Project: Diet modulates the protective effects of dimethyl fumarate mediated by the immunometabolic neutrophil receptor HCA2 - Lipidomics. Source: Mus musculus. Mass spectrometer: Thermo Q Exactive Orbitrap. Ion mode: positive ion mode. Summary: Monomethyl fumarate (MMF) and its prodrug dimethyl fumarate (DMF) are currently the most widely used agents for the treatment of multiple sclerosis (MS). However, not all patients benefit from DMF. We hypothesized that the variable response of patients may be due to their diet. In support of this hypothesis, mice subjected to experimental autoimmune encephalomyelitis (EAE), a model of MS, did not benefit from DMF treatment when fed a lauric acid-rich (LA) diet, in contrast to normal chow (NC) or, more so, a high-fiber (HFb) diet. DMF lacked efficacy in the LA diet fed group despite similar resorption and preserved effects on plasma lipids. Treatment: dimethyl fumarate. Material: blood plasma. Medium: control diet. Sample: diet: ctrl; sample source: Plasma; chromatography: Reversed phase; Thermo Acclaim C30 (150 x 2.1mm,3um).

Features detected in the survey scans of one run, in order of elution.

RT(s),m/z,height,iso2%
1200,993.7106,3.6e6,-
1200,1019.7276,3.1e6,-
1200,987.8106,3.1e6,-
1200,871.8450,1.5e6,-
1200,1129.6868,1.5e6,-
1200,780.7067,1.4e6,-
1200,871.6691,1.4e6,-
1200,1155.6997,1.2e6,-
1202,1049.8970,3.3e6,34
1202,832.7382,3.1e6,-
1202,1907.5038,1.9e6,-
1202,984.7992,1.5e6,-
1202,806.7214,1.3e6,-
1202,738.6029,6.5e5,-
1202,1099.9110,5.7e5,-
1205,863.7095,6.7e6,19
1205,1793.4636,1.7e6,66
1205,561.4869,1.5e6,-
1205,587.5023,1.1e6,-
1205,1766.4393,8.9e5,-
1208,1003.7705,8.5e6,-
1208,1075.9127,5.2e6,-
1208,889.7242,5.1e6,-
1208,1768.4566,1.4e6,-
1208,1023.8811,1.1e6,-
1208,1770.4683,1.0e6,-
1208,652.5364,7.3e5,-
1210,1776.5073,8.6e6,-
1210,943.7128,8.6e6,-
1210,964.8043,5.1e6,-
1210,1858.4974,4.9e6,-
1210,995.7289,3.8e6,-
1210,1883.5043,3.7e6,-
1210,939.7403,2.0e6,-
1210,970.7173,1.6e6,-
1210,834.7448,7.5e5,-
1210,1820.4848,7.4e5,-
1210,786.6001,4.9e5,-
1213,897.6999,2.7e6,-
1213,1879.5628,1.7e6,-
1213,1131.7012,1.6e6,-
1213,1106.6899,8.4e5,-
1216,1730.4401,7.0e6,-
1216,547.4712,5.6e6,-
1216,960.7997,5.5e6,-
1216,794.7229,3.1e6,-
1219,1701.4889,7.5e6,75
1219,1709.4537,3.8e6,-
1219,829.7271,3.4e6,-
1221,893.7002,6.6e6,-
1221,899.8813,6.1e6,-
1221,939.8118,6.1e6,54
1221,945.7125,5.8e6,17
1221,872.8847,5.5e6,-
1221,971.7271,3.3e6,-
1221,1050.8468,1.6e6,-
1221,1108.7072,1.2e6,-
1224,914.7904,6.8e6,26
1224,920.7174,3.0e6,-
1224,934.8575,2.7e6,-
1224,948.6692,2.4e6,-
1224,1880.5681,1.7e6,-
1227,1853.5460,3.8e6,-
1227,1885.5210,2.5e6,-
1227,1081.6858,1.4e6,-
1229,969.7298,2.3e6,-
1229,990.8224,1.6e6,-
1229,782.7236,1.5e6,-
1229,915.7394,1.3e6,-
1229,1063.9119,1.1e6,-
1232,1860.5144,6.0e6,100
1232,808.7380,2.8e6,-
1232,563.5028,2.5e6,-
1232,1005.7866,2.4e6,-
1232,1888.5440,1.7e6,-
1232,590.5204,7.1e5,-
1235,891.7415,8.2e6,-
1235,1026.8443,4.7e6,-
1235,651.5340,4.6e6,-
1235,924.6701,4.5e6,-
1235,966.8210,3.5e6,-
1235,1772.4889,3.2e6,-
1235,997.7426,2.7e6,-
1235,1798.4974,2.4e6,-
1235,653.5490,1.8e6,-
1238,1051.9126,9.3e6,30
1238,928.8124,7.0e6,-
1238,981.7851,6.0e6,-
1238,1767.5321,5.7e6,61
1238,962.8162,4.7e6,-
1238,909.7791,2.8e6,-
1238,954.8271,2.4e6,-
1238,917.7575,1.7e6,-
1241,712.6019,5.2e6,-
1241,1025.8990,2.0e6,-
1243,1808.5735,9.4e6,73
1243,1002.8454,7.7e6,-
1243,1813.5218,7.2e6,-
1243,1756.5407,6.3e6,-
1243,796.7378,4.5e6,-
